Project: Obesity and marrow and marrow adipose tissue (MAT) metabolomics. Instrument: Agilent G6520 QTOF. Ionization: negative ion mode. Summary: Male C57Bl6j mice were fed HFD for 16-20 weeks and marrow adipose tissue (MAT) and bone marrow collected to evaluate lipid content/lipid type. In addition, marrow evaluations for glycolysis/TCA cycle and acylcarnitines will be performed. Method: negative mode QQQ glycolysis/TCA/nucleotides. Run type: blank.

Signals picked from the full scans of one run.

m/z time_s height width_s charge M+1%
290.904 1641 4.2e2 6 - -
248.045 1641 3.7e2 5 - -
515.293 1642 7.7e2 12 - -
681.354 1643 5.3e2 24 - -
416.269 1643 5.3e2 31 - -
274.054 1643 5.1e2 10 - -
697.349 1643 4.8e2 39 - -
617.345 1643 3.7e2 8 - -
269.246 1644 6.5e2 13 - -
532.317 1644 6.1e2 19 - -
475.294 1644 4.5e2 10 - -
450.317 1644 3.7e2 11 - -
502.271 1645 7.0e2 32 - -
119.026 1645 5.1e2 11 - -
957.424 1645 3.9e2 5 - -
621.317 1646 5.4e2 10 - -
485.274 1646 5.0e2 10 - -
339.202 1646 4.7e2 5 - -
447.274 1647 6.5e2 28 - -
208.072 1647 5.8e2 17 - -
290.910 1647 4.5e2 9 - -
621.326 1648 7.7e2 11 - -
585.344 1648 6.8e2 12 - -
673.346 1649 6.3e2 32 - -
460.239 1649 4.6e2 10 - -
516.290 1649 4.5e2 7 - -
344.980 1650 4.6e2 9 - -
471.258 1650 3.9e2 9 - -
134.894 1651 4.0e2 4 - -
116.072 1652 6.4e2 36 - -
337.902 1652 4.1e2 5 - -
514.300 1652 3.3e2 11 - -
494.971 1654 4.8e2 9 - -
265.150 1654 4.6e2 6 - -
546.318 1654 4.2e2 24 - -
285.101 1654 3.8e2 10 - -
289.913 1655 7.5e2 13 - -
341.036 1655 6.3e2 14 - -
683.347 1655 3.3e2 15 - -
485.267 1656 6.0e2 31 - -
253.023 1656 4.7e2 20 - -
208.071 1657 4.6e2 12 - -
664.346 1657 3.7e2 13 - -
422.233 1657 3.5e2 10 - -
401.199 1658 4.6e2 9 - -
699.359 1658 4.4e2 21 - -
661.381 1658 3.4e2 6 - -
637.344 1659 5.8e2 12 - -
134.892 1659 4.5e2 5 - -
617.348 1659 3.8e2 19 - -
491.269 1661 7.0e2 31 - -
532.317 1661 6.9e2 11 - -
432.259 1661 5.7e2 13 - -
516.289 1661 4.6e2 32 - -
527.285 1662 6.7e2 18 - -
293.888 1662 6.7e2 8 - -
261.059 1662 5.4e2 7 - -
314.909 1662 5.2e2 8 - -
312.174 1662 3.8e2 8 - -
500.270 1662 3.6e2 12 - -
209.065 1662 3.5e2 7 - -
375.182 1662 3.4e2 11 - -
581.347 1663 5.6e2 8 - -
390.251 1663 5.5e2 34 - -
371.870 1663 4.9e2 10 - -
394.979 1663 4.5e2 25 - -
259.920 1663 4.2e2 13 - -
514.293 1663 4.2e2 13 - -
412.826 1663 4.2e2 6 - -
445.240 1664 7.1e2 31 - -
474.253 1664 4.7e2 10 - -
430.837 1664 3.8e2 9 - -
479.263 1664 3.6e2 4 - -
199.805 1665 7.0e2 24 - -
348.877 1665 6.7e2 9 - -
253.216 1665 4.4e2 9 - -
332.916 1665 4.1e2 18 - -
408.282 1665 3.8e2 6 - -
241.219 1666 7.2e2 28 - -
270.898 1667 7.3e2 14 - -
119.021 1667 5.2e2 12 - -
412.823 1667 5.0e2 11 - -
458.221 1667 3.6e2 13 - -
671.335 1668 5.6e2 31 - -
235.922 1668 5.0e2 23 - -
511.294 1668 3.8e2 12 - -
506.296 1668 3.7e2 11 - -
460.235 1669 6.2e2 23 - -
270.903 1669 5.9e2 18 - -
341.032 1669 5.9e2 13 - -
442.871 1669 5.4e2 10 - -
316.067 1669 3.9e2 8 - -
214.914 1669 3.6e2 15 - -
418.232 1670 7.8e2 34 - -
419.215 1670 7.8e2 36 - -
227.201 1670 6.5e2 10 - -
637.334 1670 6.2e2 10 - -
511.285 1670 5.2e2 6 - -
464.270 1670 4.9e2 28 - -
444.974 1670 4.9e2 11 - -
